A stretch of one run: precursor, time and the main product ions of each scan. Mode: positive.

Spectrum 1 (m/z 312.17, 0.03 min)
{"peaks": [[297.1379, 9], [295.2252, 23], [294.1173, 100], [285.2174, 10], [284.1691, 30], [283.2885, 9], [282.2313, 8], [280.0942, 20], [270.2300, 10], [269.2020, 10], [268.1665, 14], [267.0741, 12], [266.1758, 51], [256.1511, 9], [238.1977, 8], [225.2811, 11], [213.2050, 11], [212.1198, 45], [211.1216, 31], [199.0618, 22], [198.1812, 46], [197.0687, 22], [177.8960, 8], [166.1046, 9], [165.0941, 11], [163.9692, 6], [155.1144, 9], [136.0320, 6]]}

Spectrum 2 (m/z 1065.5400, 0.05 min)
{"peaks": [[1049.5468, 37], [1048.5631, 100], [1047.5569, 56], [1038.6084, 47], [1037.6471, 73], [1036.8269, 24], [1035.5918, 29], [1030.5780, 4], [1021.5922, 15], [1020.5991, 15], [1019.5668, 5], [955.6143, 4], [954.6497, 9], [795.3922, 4]]}

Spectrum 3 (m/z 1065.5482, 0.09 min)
{"peaks": [[1049.5439, 35], [1048.5693, 100], [1047.5603, 54], [1038.6249, 41], [1037.6150, 82], [1036.5991, 17], [1035.5797, 28], [1021.6122, 13], [1020.6554, 12], [1019.8011, 5], [955.6616, 5], [954.5831, 9]]}

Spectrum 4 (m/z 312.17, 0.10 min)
{"peaks": [[295.2327, 23], [294.1534, 100], [285.2124, 12], [284.1985, 29], [283.2144, 9], [280.1168, 22], [270.1281, 9], [269.1656, 9], [268.1394, 12], [267.2085, 15], [266.1740, 42], [265.1985, 8], [256.2182, 14], [238.0715, 7], [225.1191, 17], [213.2522, 8], [212.2099, 43], [211.1074, 26], [199.1391, 19], [198.0703, 37], [197.0438, 22], [195.1971, 6], [180.1143, 8], [168.0999, 6], [166.9598, 6], [165.9480, 8], [164.9730, 9], [155.0606, 10]]}

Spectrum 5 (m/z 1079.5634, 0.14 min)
{"peaks": [[1063.5615, 43], [1062.6207, 100], [1061.7568, 79], [1060.9847, 6], [1052.6226, 56], [1051.6603, 91], [1050.7954, 29], [1049.6090, 36], [1044.6333, 5], [1035.6259, 16], [1034.6741, 15], [1033.8032, 6], [1032.6809, 4], [1021.6183, 4], [969.6254, 6], [968.5936, 11], [854.5541, 4]]}

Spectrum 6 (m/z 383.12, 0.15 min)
{"peaks": [[366.3286, 11], [365.2510, 100], [364.3838, 15], [355.2152, 11], [353.2417, 9], [351.3047, 11], [347.3504, 12], [339.2131, 42], [338.3362, 11], [337.2459, 85], [336.3092, 38], [335.3994, 9], [327.3137, 28], [321.2525, 10], [313.2217, 8], [311.1914, 8], [309.2666, 46], [293.2697, 8], [283.2009, 11], [270.2292, 18], [269.1616, 30], [268.1398, 17], [267.1555, 11], [263.0981, 9], [251.1614, 13], [237.1819, 8], [235.1637, 12], [211.1468, 18]]}

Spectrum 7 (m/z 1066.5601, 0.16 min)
{"peaks": [[1050.5610, 14], [1049.5657, 53], [1048.5729, 100], [1047.5671, 54], [1039.6721, 17], [1038.6224, 47], [1037.6616, 77], [1036.8174, 27], [1035.6034, 30], [1022.6414, 6], [1021.6060, 13], [1020.6638, 10], [1019.7908, 5], [955.6188, 5], [954.5593, 7]]}

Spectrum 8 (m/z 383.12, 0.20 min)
{"peaks": [[366.3114, 10], [365.2641, 100], [355.2269, 9], [353.2444, 9], [351.2000, 14], [347.1497, 14], [339.3263, 33], [337.2442, 61], [336.2794, 26], [327.2585, 25], [326.1922, 7], [321.2745, 7], [311.2216, 9], [309.1954, 38], [308.3229, 7], [293.1876, 9], [283.2636, 8], [270.2344, 12], [269.1989, 24], [268.2272, 16], [267.1671, 10], [263.1229, 8], [251.1794, 9], [237.1553, 7], [235.2190, 7], [224.2054, 6], [212.2321, 6], [211.0897, 10]]}

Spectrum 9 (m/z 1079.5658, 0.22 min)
{"peaks": [[1063.6465, 37], [1062.5986, 100], [1061.5969, 61], [1052.6178, 43], [1051.6584, 80], [1050.8318, 24], [1049.6127, 31], [1044.5813, 4], [1035.6196, 13], [1034.5872, 15], [1033.6149, 4], [969.6737, 5], [968.5822, 10]]}

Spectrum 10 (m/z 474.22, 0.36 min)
{"peaks": [[457.2842, 13], [456.2866, 75], [455.2993, 100], [442.3143, 11], [441.3386, 10], [430.2960, 31], [429.3109, 34], [428.3009, 22], [427.2870, 22], [417.3802, 26], [416.7528, 11], [414.3579, 15], [400.2213, 24], [399.2771, 36], [374.2664, 11], [360.1749, 15], [359.2320, 14], [356.1818, 11], [354.2596, 16], [343.2004, 11], [342.1815, 17], [327.2272, 15], [326.2267, 12], [325.1932, 15], [311.1591, 15], [309.2836, 11], [308.2346, 11], [245.1448, 12]]}

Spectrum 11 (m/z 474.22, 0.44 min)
{"peaks": [[457.2863, 16], [456.2584, 82], [455.2479, 100], [441.2428, 14], [438.2682, 12], [437.1802, 11], [430.2760, 29], [429.2911, 41], [428.3202, 19], [427.2874, 22], [417.2741, 33], [414.3034, 16], [400.2755, 22], [399.2784, 37], [374.2230, 13], [373.2338, 11], [360.2330, 16], [359.2611, 15], [358.2481, 15], [356.2091, 11], [354.2312, 14], [353.2004, 11], [343.2255, 11], [342.2009, 16], [327.2324, 13], [326.2202, 13], [325.2083, 16], [311.2004, 17]]}

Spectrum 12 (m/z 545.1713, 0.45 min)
{"peaks": [[535.9834, 22], [528.4110, 10], [527.3005, 100], [526.3296, 43], [513.2310, 15], [509.2991, 15], [501.3383, 35], [500.3692, 23], [499.3180, 13], [498.3653, 8], [489.4372, 10], [488.3970, 9], [483.3134, 12], [482.2794, 9], [471.3024, 26], [470.2313, 8], [441.3303, 10], [432.3354, 10], [431.3270, 12], [430.3158, 9], [425.2651, 33], [424.3348, 8], [414.2917, 15], [413.2550, 7], [397.2794, 7], [383.1934, 15], [382.2562, 17], [336.2850, 7]]}

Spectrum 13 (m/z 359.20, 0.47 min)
{"peaks": [[341.1461, 10], [313.2696, 26], [303.2675, 6], [295.1136, 5], [268.1157, 5], [246.2071, 4], [245.0884, 49], [212.1431, 8], [211.0872, 100]]}

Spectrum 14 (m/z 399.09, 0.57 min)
{"peaks": [[382.2256, 14], [381.2223, 65], [380.2759, 76], [355.2591, 19], [354.2366, 11], [353.2433, 22], [352.2711, 19], [343.2144, 13], [342.2214, 10], [339.2159, 10], [336.2794, 24], [327.2088, 8], [326.2423, 9], [325.1957, 30], [324.2456, 14], [309.1995, 17], [299.1682, 11], [286.1753, 20], [285.1978, 19], [284.2325, 13], [279.1536, 10], [269.1862, 15], [268.1301, 11], [267.1307, 13], [251.1826, 17], [237.1408, 11], [212.1046, 17], [211.1078, 100]]}

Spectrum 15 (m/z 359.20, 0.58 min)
{"peaks": [[341.2094, 10], [313.2208, 28], [303.2392, 6], [295.1936, 5], [268.1242, 6], [246.1166, 4], [245.0949, 49], [212.1358, 8], [211.1200, 100]]}

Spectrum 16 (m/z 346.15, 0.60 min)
{"peaks": [[328.1904, 11], [327.2166, 5], [300.2144, 9], [299.2305, 11], [259.1997, 5], [246.1288, 12], [245.1231, 33], [232.0856, 100], [198.1032, 13], [197.0836, 39]]}

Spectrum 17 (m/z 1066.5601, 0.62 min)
{"peaks": [[1050.5569, 13], [1049.5549, 50], [1048.5754, 100], [1047.5905, 52], [1039.5739, 15], [1038.6241, 46], [1037.6686, 78], [1036.8414, 25], [1035.6075, 26], [1022.6108, 6], [1021.6265, 14], [1020.6218, 12], [1019.6334, 4], [955.6635, 5], [954.5353, 6], [795.3942, 4]]}

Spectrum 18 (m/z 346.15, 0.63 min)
{"peaks": [[328.1651, 14], [327.1962, 4], [300.1684, 8], [299.2150, 8], [259.2191, 6], [246.1231, 11], [245.1337, 27], [232.0769, 100], [198.1214, 12], [197.1022, 30]]}

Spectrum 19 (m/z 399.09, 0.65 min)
{"peaks": [[382.2337, 22], [381.2362, 95], [380.2609, 89], [363.2494, 12], [355.2437, 28], [354.2296, 16], [353.2067, 30], [352.2804, 22], [343.3334, 18], [342.2106, 14], [339.2506, 14], [337.2223, 12], [336.2867, 28], [325.1941, 42], [324.2534, 18], [309.2905, 22], [299.1799, 15], [286.1640, 37], [285.1559, 25], [284.1879, 16], [279.2082, 15], [269.2155, 19], [267.1746, 18], [251.1940, 23], [237.0961, 18], [212.1220, 21], [211.1312, 100], [175.1631, 12]]}

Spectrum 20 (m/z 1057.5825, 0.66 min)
{"peaks": [[1040.4785, 100], [1039.5010, 42], [1038.4365, 7], [1030.7106, 7], [1023.5297, 25], [1022.7014, 16], [1006.5580, 6], [986.8103, 7], [945.6309, 15], [846.5199, 4], [815.4115, 4], [814.5551, 42], [742.5907, 8], [707.5061, 31], [652.4482, 6], [594.4706, 6], [463.3617, 12]]}

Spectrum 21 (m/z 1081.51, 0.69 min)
{"peaks": [[1065.5096, 25], [1064.5367, 74], [1063.5748, 100], [1062.6024, 62], [1061.5974, 16], [1054.5881, 35], [1053.5995, 88], [1052.6527, 74], [1051.6448, 51], [1050.6317, 23], [1049.5553, 9], [1037.5879, 12], [1036.6285, 17], [1035.6294, 15], [1034.6005, 8], [971.6422, 4], [970.6316, 7], [969.7598, 6]]}

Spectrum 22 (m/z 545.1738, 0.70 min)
{"peaks": [[536.6239, 15], [535.8513, 9], [528.3267, 15], [527.2947, 100], [526.3622, 55], [517.4773, 9], [513.2617, 12], [509.2831, 20], [508.1856, 9], [501.3107, 37], [500.3418, 17], [499.3879, 12], [489.3217, 11], [483.3772, 12], [482.3376, 9], [471.2996, 22], [470.3014, 10], [441.2771, 10], [432.2880, 11], [431.2852, 9], [427.3703, 9], [425.2837, 32], [424.2356, 10], [414.2164, 9], [413.2023, 9], [383.2561, 15], [382.2659, 18], [365.2795, 8]]}

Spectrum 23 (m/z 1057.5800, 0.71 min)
{"peaks": [[1041.4934, 7], [1040.5414, 100], [1039.6573, 59], [1038.4835, 10], [1030.7626, 7], [1023.4979, 33], [1022.7932, 21], [1021.8729, 6], [1012.5833, 4], [1006.4044, 9], [986.7362, 9], [945.6840, 21], [846.5680, 6], [814.5455, 47], [742.6462, 11], [707.5548, 36], [652.4559, 10], [618.4534, 5], [594.4993, 10], [463.2999, 14], [391.3156, 5]]}

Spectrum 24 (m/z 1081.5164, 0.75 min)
{"peaks": [[1065.5323, 28], [1064.5481, 87], [1063.6205, 97], [1062.7372, 74], [1061.7477, 14], [1054.5497, 47], [1053.5828, 100], [1052.6223, 82], [1051.6532, 42], [1050.7635, 27], [1049.8425, 7], [1046.5819, 4], [1045.6145, 4], [1037.5524, 13], [1036.5602, 21], [1035.5938, 16], [1034.5930, 7], [1033.6008, 4], [1022.7032, 4], [971.5431, 5], [970.5978, 10], [969.6241, 7]]}

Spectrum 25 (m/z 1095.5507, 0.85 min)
{"peaks": [[1079.5746, 20], [1078.5865, 82], [1077.5853, 90], [1076.5902, 52], [1075.5740, 20], [1068.5909, 35], [1067.6013, 100], [1066.6525, 58], [1065.6549, 49], [1064.7688, 20], [1063.6549, 8], [1051.5828, 14], [1050.6228, 17], [1049.6002, 11], [1048.6119, 8], [985.6421, 5], [984.5726, 9]]}

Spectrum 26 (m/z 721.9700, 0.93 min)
{"peaks": [[705.4688, 11], [704.3862, 63], [703.4059, 100], [694.3859, 8], [693.4272, 8], [689.3816, 11], [686.4175, 11], [685.3373, 19], [679.5670, 8], [678.4165, 27], [677.4355, 37], [660.5959, 11], [659.4551, 9], [649.4141, 7], [648.5143, 9], [647.3964, 15], [622.4738, 10], [621.7053, 7], [609.4109, 14], [608.3425, 20], [607.4045, 11], [606.3695, 7], [601.2751, 31], [590.4855, 11], [589.6420, 8], [575.4796, 7], [559.3388, 18], [558.5588, 7]]}

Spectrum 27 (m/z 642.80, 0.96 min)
{"peaks": [[626.3099, 15], [625.3491, 93], [624.3239, 100], [611.5273, 10], [610.3776, 13], [607.2949, 10], [606.2221, 17], [599.4343, 33], [598.4482, 31], [597.5953, 18], [582.4042, 9], [581.3698, 10], [569.2980, 18], [568.3009, 21], [544.2891, 9], [543.3697, 11], [530.3629, 15], [529.3403, 16], [528.3441, 15], [523.3922, 17], [522.3876, 28], [511.3165, 20], [496.3283, 13], [481.3875, 11], [480.3304, 12], [423.2308, 10], [381.2678, 10], [380.3354, 11]]}

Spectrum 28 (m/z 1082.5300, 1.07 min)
{"peaks": [[1066.6147, 11], [1065.5309, 41], [1064.5454, 96], [1063.5848, 57], [1062.6914, 7], [1055.6344, 20], [1054.5848, 53], [1053.6041, 100], [1052.7217, 27], [1051.5885, 27], [1050.8710, 5], [1038.5907, 7], [1037.5874, 16], [1036.5887, 15], [1035.5663, 4], [971.5775, 5], [970.5885, 7]]}

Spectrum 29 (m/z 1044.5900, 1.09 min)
{"peaks": [[1027.5266, 25], [1026.5658, 100], [1025.7157, 47], [1016.7117, 6], [1010.4950, 7], [1009.4960, 31], [1008.4991, 10], [992.4587, 8], [972.6635, 7], [931.5748, 14], [832.4446, 4], [801.5350, 9], [800.5128, 32], [728.5028, 5], [708.5698, 4], [707.5250, 28], [638.4341, 7], [594.3651, 7], [463.2744, 10]]}

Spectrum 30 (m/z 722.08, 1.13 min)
{"peaks": [[705.4854, 12], [704.4044, 80], [703.3949, 100], [689.3893, 8], [686.3239, 12], [685.3720, 16], [679.4111, 8], [678.4489, 22], [677.4532, 36], [676.7225, 12], [675.4229, 8], [661.5160, 9], [660.4069, 9], [659.3710, 12], [648.3641, 11], [647.2517, 16], [639.5920, 8], [623.4106, 8], [622.4427, 9], [609.4651, 17], [608.3651, 20], [607.3640, 10], [602.4112, 9], [601.3645, 27], [590.4686, 8], [575.2719, 8], [560.3510, 9], [559.3905, 22]]}

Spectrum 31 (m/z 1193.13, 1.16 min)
{"peaks": [[1176.6887, 25], [1175.5831, 72], [1174.6493, 100], [1164.6586, 27], [1152.5660, 10], [1148.4598, 77], [1138.4794, 12], [1133.5282, 23], [1118.3765, 12], [1109.6918, 10], [1102.8131, 15], [1092.8153, 11], [1091.9672, 10], [1074.0839, 26], [1063.5782, 12], [1055.3149, 13], [1032.7324, 14], [990.4585, 11], [972.0056, 14], [966.1044, 16], [964.6416, 14], [953.5466, 13], [868.8789, 23], [833.0940, 13], [795.5210, 12], [743.3749, 12], [708.2944, 14], [552.4786, 12]]}

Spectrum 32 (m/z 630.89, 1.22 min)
{"peaks": [[622.1761, 10], [614.3678, 12], [613.3485, 100], [612.3375, 100], [603.2678, 9], [598.5142, 12], [595.3057, 25], [594.2499, 20], [587.3961, 42], [586.4102, 32], [585.5402, 13], [569.3331, 11], [568.4014, 9], [557.3271, 18], [556.3330, 15], [531.3959, 10], [518.4355, 19], [517.4047, 14], [516.4653, 12], [511.2877, 30], [510.3611, 27], [500.2873, 11], [499.3612, 11], [484.3787, 12], [483.3317, 12], [469.3008, 17], [468.3595, 19], [466.2451, 9]]}

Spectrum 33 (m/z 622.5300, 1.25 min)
{"peaks": [[605.3560, 35], [604.3456, 100], [603.4042, 53], [594.3812, 8], [590.3574, 14], [586.3214, 17], [579.3614, 14], [578.3856, 38], [577.4646, 18], [576.4363, 10], [562.3414, 9], [549.3962, 8], [548.3936, 14], [547.4257, 11], [510.3426, 11], [509.3617, 19], [508.3552, 17], [507.3609, 11], [502.3178, 23], [501.3605, 14], [491.3050, 11], [460.3036, 13], [459.3337, 10], [457.2721, 9], [440.2984, 8], [398.3040, 11], [325.1082, 13], [201.2570, 10]]}

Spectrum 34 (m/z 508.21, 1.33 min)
{"peaks": [[499.6510, 13], [498.6703, 12], [491.2760, 18], [490.2988, 100], [489.2961, 35], [480.3133, 10], [476.3152, 12], [472.2916, 16], [464.3181, 41], [463.3898, 14], [462.3150, 20], [452.3161, 19], [451.3565, 16], [434.2773, 22], [433.3092, 11], [395.2751, 18], [394.2947, 15], [393.2634, 11], [388.2341, 21], [387.2464, 12], [377.2929, 19], [376.3290, 23], [359.1983, 8], [347.1320, 8], [345.3569, 9], [343.2852, 9], [321.2815, 15], [166.0700, 8]]}

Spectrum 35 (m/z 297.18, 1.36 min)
{"peaks": [[279.1387, 100], [269.2719, 6], [267.2057, 6], [261.1583, 11], [253.1426, 4], [251.1502, 9], [241.1311, 11], [223.0949, 4], [211.1101, 25], [209.1231, 5], [207.1393, 5], [197.1039, 14], [196.0758, 4], [191.1047, 6], [183.1128, 5]]}

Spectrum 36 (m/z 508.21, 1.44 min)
{"peaks": [[499.5641, 12], [498.6990, 9], [491.3543, 15], [490.2856, 100], [489.3295, 38], [480.3299, 9], [476.3078, 10], [472.2743, 12], [464.3551, 36], [463.4859, 18], [462.3353, 15], [452.3448, 12], [451.3729, 16], [434.3066, 17], [433.3013, 15], [395.2493, 16], [394.2859, 11], [393.3019, 11], [388.2256, 19], [387.2263, 16], [377.2281, 19], [376.3196, 26], [359.2859, 8], [346.2192, 12], [345.2292, 9], [343.2214, 13], [321.2777, 18], [166.0678, 14]]}

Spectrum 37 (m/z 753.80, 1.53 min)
{"peaks": [[744.1830, 6], [736.4349, 28], [735.4056, 100], [725.4855, 9], [723.4547, 7], [721.6451, 10], [717.3625, 18], [710.4669, 6], [709.4630, 37], [708.3173, 6], [696.4474, 5], [693.3024, 5], [691.4281, 7], [689.3086, 6], [681.5013, 5], [679.3132, 13], [670.4169, 7], [654.3497, 6], [640.4078, 18], [639.4451, 7], [638.4445, 7], [633.3325, 22], [622.4463, 8], [606.4076, 9], [605.6191, 5], [591.3663, 13], [590.4147, 6], [588.5563, 5]]}

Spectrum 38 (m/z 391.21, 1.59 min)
{"peaks": [[373.1681, 100], [355.2173, 73], [347.2213, 4], [319.1975, 4], [301.1770, 32], [271.1408, 9], [256.2207, 8], [243.1324, 4], [229.1886, 4]]}

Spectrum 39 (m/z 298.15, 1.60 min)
{"peaks": [[281.0934, 6], [280.1312, 62], [279.1910, 17], [270.1375, 5], [262.1314, 5], [254.0986, 8], [253.1873, 5], [252.1950, 10], [241.1332, 6], [226.1106, 4], [224.1759, 4], [212.1250, 4], [211.1388, 18], [198.1158, 5], [197.0916, 9], [184.0721, 29], [183.0621, 5], [169.1235, 4], [166.0264, 6], [163.0701, 9], [135.9783, 100]]}

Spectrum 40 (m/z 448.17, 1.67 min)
{"peaks": [[431.2626, 8], [430.2445, 57], [429.2265, 66], [415.2255, 9], [404.2679, 22], [403.2967, 26], [402.2797, 14], [401.2881, 15], [391.2752, 19], [375.2397, 9], [374.2203, 28], [373.1772, 100], [357.2403, 9], [343.2428, 9], [334.2061, 8], [333.2454, 10], [332.1871, 9], [328.2116, 9], [327.1743, 22], [316.1962, 10], [301.1970, 18], [300.2365, 12], [299.1837, 23], [286.1353, 9], [285.1546, 25], [282.1465, 9], [261.1534, 10], [245.1369, 19]]}

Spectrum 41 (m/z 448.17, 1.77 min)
{"peaks": [[431.2907, 8], [430.2235, 41], [429.2251, 58], [419.3074, 6], [415.2668, 10], [411.1767, 8], [404.2215, 20], [403.2797, 22], [402.2882, 12], [401.2987, 10], [391.2859, 20], [387.2970, 7], [374.2133, 23], [373.2061, 100], [357.2208, 7], [343.1800, 8], [334.2122, 7], [333.2106, 9], [332.1953, 8], [327.1906, 18], [316.1691, 7], [301.1937, 14], [300.2267, 11], [299.2051, 21], [285.1617, 18], [282.1883, 9], [261.1714, 9], [245.1499, 16]]}

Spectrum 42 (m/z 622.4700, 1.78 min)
{"peaks": [[605.3767, 48], [604.3651, 100], [603.3429, 50], [590.4501, 12], [586.3552, 16], [585.3168, 9], [579.3686, 16], [578.3812, 32], [577.4462, 24], [549.3829, 11], [548.3090, 17], [547.3666, 10], [523.4169, 9], [510.3965, 15], [509.3636, 21], [508.2938, 16], [507.3517, 10], [502.2993, 23], [501.3289, 14], [491.3288, 12], [490.3565, 11], [460.3058, 12], [459.4839, 9], [457.2654, 10], [440.3172, 10], [398.2798, 12], [325.1409, 11], [201.1485, 11]]}

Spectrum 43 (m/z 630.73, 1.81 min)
{"peaks": [[614.3576, 8], [613.3800, 69], [612.3342, 100], [603.4575, 10], [599.4764, 9], [598.4419, 13], [595.4253, 13], [594.2509, 17], [587.4143, 29], [586.4081, 32], [585.4230, 10], [569.3977, 10], [568.3558, 11], [557.3786, 9], [556.3723, 16], [555.5568, 7], [518.3264, 13], [517.3376, 18], [516.3414, 11], [511.2883, 18], [510.3080, 29], [500.2137, 7], [499.3562, 11], [483.2925, 10], [469.2713, 12], [468.3734, 16], [467.5190, 10], [465.3833, 8]]}

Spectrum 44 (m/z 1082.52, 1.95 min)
{"peaks": [[1066.6012, 12], [1065.5278, 41], [1064.5646, 98], [1063.5974, 52], [1062.8854, 8], [1055.6383, 19], [1054.5544, 51], [1053.6072, 100], [1052.7540, 27], [1051.5143, 31], [1038.5989, 8], [1037.5717, 16], [1036.6104, 11], [1035.7919, 6], [971.5463, 5], [970.5924, 7]]}

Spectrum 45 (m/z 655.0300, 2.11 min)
{"peaks": [[638.3608, 19], [637.3224, 100], [636.3116, 38], [627.6086, 7], [623.5386, 10], [622.4480, 7], [619.4209, 25], [618.2008, 10], [611.3575, 34], [610.3888, 19], [597.3636, 7], [593.3340, 10], [581.4282, 18], [580.2497, 9], [542.4194, 16], [541.5374, 18], [535.3626, 16], [534.3691, 10], [524.4158, 10], [523.4042, 11], [508.2606, 8], [493.3165, 8], [492.3737, 14], [423.2154, 10], [393.2561, 7], [378.1766, 20], [371.1196, 10], [357.2382, 9]]}

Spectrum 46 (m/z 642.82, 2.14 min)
{"peaks": [[626.4630, 18], [625.3536, 100], [624.3784, 79], [611.3374, 11], [610.3295, 9], [607.4430, 14], [606.2954, 14], [599.4241, 35], [598.3876, 29], [597.3950, 12], [581.3876, 13], [569.4430, 14], [568.4319, 13], [544.3882, 14], [543.3356, 9], [530.3190, 20], [529.3686, 16], [528.3823, 11], [523.3474, 20], [522.3724, 16], [511.2976, 15], [496.4389, 15], [495.3624, 10], [481.3311, 12], [480.2812, 12], [423.3345, 10], [381.3575, 10], [380.2991, 13]]}

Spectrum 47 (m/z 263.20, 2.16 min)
{"peaks": [[246.1161, 9], [245.1031, 100], [235.1750, 35], [234.2645, 7], [233.0864, 5], [227.0611, 8], [221.2517, 7], [219.1036, 7], [217.0560, 31], [207.0916, 6], [206.0952, 5], [195.0925, 7], [166.0917, 4], [149.0157, 6], [120.0021, 9], [118.0576, 5], [115.9297, 45]]}

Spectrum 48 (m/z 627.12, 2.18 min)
{"peaks": [[610.3519, 17], [609.3525, 100], [608.3286, 31], [595.4161, 9], [591.3981, 14], [583.5175, 29], [582.4270, 14], [581.3702, 9], [571.3803, 7], [565.5925, 7], [553.3376, 16], [552.3208, 10], [528.4481, 8], [514.3480, 14], [513.2729, 10], [512.3398, 9], [509.3563, 7], [507.3001, 13], [506.2227, 10], [496.3519, 13], [495.2309, 7], [480.3810, 7], [465.2966, 12], [464.3111, 9], [371.2780, 8], [336.2775, 7], [303.0289, 10], [285.1426, 7]]}

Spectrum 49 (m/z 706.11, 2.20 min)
{"peaks": [[697.2173, 9], [689.4683, 15], [688.3679, 78], [687.3599, 100], [678.4366, 11], [677.4700, 13], [670.4418, 12], [669.3195, 17], [662.4547, 23], [661.4198, 31], [645.4516, 9], [644.4177, 11], [643.4902, 9], [632.4574, 10], [631.4578, 13], [607.5234, 8], [593.3829, 20], [592.4177, 19], [591.4953, 8], [586.3236, 18], [585.2861, 21], [574.3913, 12], [559.4083, 9], [558.3487, 13], [544.3015, 10], [543.2650, 17], [542.3135, 12], [525.2916, 8]]}

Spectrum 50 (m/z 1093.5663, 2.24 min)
{"peaks": [[1077.5975, 31], [1076.6016, 100], [1075.5847, 63], [1066.6180, 36], [1065.6682, 81], [1064.8629, 22], [1063.6178, 32], [1049.6385, 14], [1048.6608, 15], [1047.8097, 6], [982.6301, 10]]}

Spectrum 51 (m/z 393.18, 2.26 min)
{"peaks": [[375.1901, 24], [357.1816, 8], [347.2198, 15], [337.2106, 4], [329.1733, 5], [309.2075, 4], [302.1546, 5], [245.1249, 100]]}

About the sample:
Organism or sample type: Bacillus amyloliquefaciens
Mass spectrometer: LTQ FT
Preparation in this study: n-butanol extract of ISP2 agar culture, methanol; LTQ FT mass spectrometer.
Extract: n-butanol
Strain: GA40
Medium: ISP2 agar
Data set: Imaging mass spectrometry of a coral microbe interaction with fungi - Figure 2
